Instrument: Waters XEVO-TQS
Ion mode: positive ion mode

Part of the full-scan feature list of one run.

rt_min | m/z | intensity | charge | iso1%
3.27 | 835.023 | 1.9e7 | - | -
3.27 | 761.161 | 1.9e7 | - | -
3.27 | 761.289 | 1.8e7 | - | -
3.27 | 835.151 | 1.8e7 | - | -
3.27 | 761.993 | 1.7e7 | - | -
3.27 | 835.279 | 1.6e7 | - | -
3.27 | 761.865 | 1.5e7 | - | -
3.27 | 761.673 | 1.4e7 | - | -
3.27 | 761.481 | 1.2e7 | - | -
3.32 | 760.329 | 2.9e7 | - | -
3.32 | 760.393 | 2.8e7 | - | -
3.32 | 834.255 | 2.8e7 | - | -
3.32 | 610.301 | 2.6e7 | - | -
3.32 | 610.685 | 2.6e7 | - | -
3.32 | 610.429 | 2.5e7 | - | -
3.32 | 610.365 | 2.5e7 | - | -
3.32 | 610.941 | 2.4e7 | - | -
3.32 | 610.557 | 2.4e7 | - | -
3.32 | 610.493 | 2.4e7 | - | -
3.32 | 611.133 | 2.4e7 | - | -
3.32 | 760.969 | 2.3e7 | - | -
3.32 | 760.905 | 2.3e7 | - | -
3.32 | 686.403 | 2.2e7 | - | -
3.32 | 611.005 | 2.2e7 | - | -
3.32 | 611.453 | 2.2e7 | - | -
3.32 | 686.531 | 2.1e7 | - | -
3.32 | 611.965 | 2.1e7 | - | -
3.32 | 686.595 | 2.1e7 | - | -
3.32 | 611.645 | 2.0e7 | - | -
3.32 | 834.831 | 2.0e7 | - | -
3.32 | 611.581 | 2.0e7 | - | -
3.32 | 611.773 | 2.0e7 | - | -
3.32 | 686.851 | 2.0e7 | - | -
3.32 | 761.033 | 2.0e7 | - | -
3.32 | 834.959 | 2.0e7 | - | -
3.32 | 686.915 | 1.9e7 | - | -
3.32 | 686.979 | 1.9e7 | - | -
3.32 | 611.709 | 1.9e7 | - | -
3.32 | 834.767 | 1.8e7 | - | -
3.32 | 611.517 | 1.8e7 | - | -
